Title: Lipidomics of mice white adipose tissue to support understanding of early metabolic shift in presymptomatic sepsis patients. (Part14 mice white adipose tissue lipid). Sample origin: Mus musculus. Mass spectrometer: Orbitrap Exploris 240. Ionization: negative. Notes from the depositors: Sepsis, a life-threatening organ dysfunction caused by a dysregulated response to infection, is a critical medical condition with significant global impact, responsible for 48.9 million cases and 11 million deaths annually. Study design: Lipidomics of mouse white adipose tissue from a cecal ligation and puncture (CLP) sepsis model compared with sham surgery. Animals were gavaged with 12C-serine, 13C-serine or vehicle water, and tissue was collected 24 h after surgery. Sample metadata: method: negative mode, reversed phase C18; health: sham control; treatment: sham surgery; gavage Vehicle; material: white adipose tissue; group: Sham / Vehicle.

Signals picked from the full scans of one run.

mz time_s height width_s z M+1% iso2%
954.120 791 5.3e5 5 1 57 -
714.543 791 5.2e5 5 - - -
227.494 791 4.6e5 4 - - -
877.212 791 4.4e5 4 1 57 -
752.559 791 1.2e6 5 1 48 -
874.511 791 9.3e5 5 - - -
203.074 791 7.5e5 5 - - -
1141.154 791 7.4e5 6 - - -
1185.124 791 6.6e5 8 - - -
1214.103 791 4.9e5 5 1 111 -
1154.196 791 4.6e5 6 1 101 -
1143.156 791 4.6e5 6 - - -
803.195 791 4.5e5 5 - - -
981.117 791 4.0e5 5 1 98 110
1231.202 791 3.7e5 7 - - -
953.121 791 3.2e5 8 - - -
1213.256 791 3.1e5 5 - - -
880.529 792 8.2e5 5 - - -
1003.170 792 6.6e5 7 1 91 35
942.499 792 5.5e5 6 1 55 -
201.071 792 5.4e5 4 - - -
1229.204 792 4.5e5 3 - - -
1249.173 792 3.8e5 6 1 72 -
921.148 792 3.0e5 3 - - -
1195.153 793 5.8e5 6 - - -
802.512 793 4.5e5 5 - - -
1002.172 793 4.9e5 8 - - -
707.527 793 4.5e5 4 - - -
842.590 793 1.9e5 3 - - -
1079.188 794 1.1e6 8 1 102 103
1205.137 794 2.8e5 3 - - -
1213.159 794 1.9e5 17 - - -
257.819 794 1.7e5 15 - - -
778.356 795 7.2e5 4 1 50 94
788.385 795 4.5e5 3 1 42 63
493.242 795 3.7e5 16 - - -
782.351 795 3.5e5 4 - - -
779.489 795 2.4e5 3 - - -
377.272 795 1.7e5 5 - - -
843.661 795 7.0e5 5 1 53 -
708.614 795 5.9e5 4 1 45 -
680.583 795 3.7e5 5 - - -
698.584 795 3.4e5 3 - - -
682.554 795 3.1e5 5 1 61 37
670.554 795 2.2e5 5 - - -
1203.128 795 2.0e5 6 - - -
725.606 795 1.9e5 4 - - -
760.572 795 1.8e5 3 - - -
692.583 796 5.8e5 5 1 56 -
820.587 796 2.9e5 3 1 63 -
885.638 796 2.1e5 5 - - -
996.079 796 1.8e5 4 - - -
1027.242 796 1.7e5 5 - - -
492.361 796 1.7e5 7 - - -
852.656 797 6.1e5 4 1 52 19
817.645 797 5.6e5 4 1 54 -
794.570 797 4.5e5 4 1 49 -
857.674 797 2.5e5 5 - - -
706.598 797 2.2e5 5 1 42 -
709.572 797 1.8e5 4 - - -
1392.292 797 1.7e5 3 1 85 -
1226.176 797 1.7e5 4 - - -
1223.184 797 4.6e5 8 1 73 -
1221.185 797 4.5e5 6 - - -
858.670 797 3.3e5 4 - - -
659.481 797 2.7e5 3 - - -
790.596 797 2.7e5 5 1 66 -
1057.225 797 1.9e5 6 1 60 68
1317.272 797 1.8e5 3 - - -
1325.305 797 1.8e5 3 - - -
255.822 797 1.7e5 8 - - -
1368.186 797 1.7e5 4 - - -
842.629 797 1.7e5 3 - - -
784.345 798 1.3e6 4 1 46 -
794.375 798 7.6e5 4 1 43 83
949.164 798 6.1e5 5 1 73 89
492.109 798 4.9e5 9 1 25 -
785.478 798 4.3e5 4 1 54 -
713.517 798 3.7e5 4 1 43 -
1040.213 798 2.9e5 6 1 86 78
1318.275 798 2.5e5 3 1 86 59
1039.211 798 2.3e5 6 - - -
804.402 798 1.9e5 5 - - -
508.876 798 1.8e5 8 - - -
372.901 798 1.6e5 8 - - -
1205.276 798 1.6e5 4 - - -
1043.192 798 1.6e5 5 - - -
496.103 798 1.6e5 13 - - -
1294.165 798 1.6e5 7 1 80 -
724.607 798 1.6e5 5 - - -
221.842 799 3.2e5 21 - - -
371.065 799 2.7e5 4 - - -
763.346 799 1.6e5 3 - - -
760.346 799 3.9e5 4 1 46 -
378.918 799 3.0e5 8 - - -
770.374 799 1.8e5 3 - - -
261.892 800 2.3e5 21 - - -
684.314 800 1.8e5 3 - - -
734.330 800 1.7e5 3 - - -
263.889 800 1.6e5 18 - - -
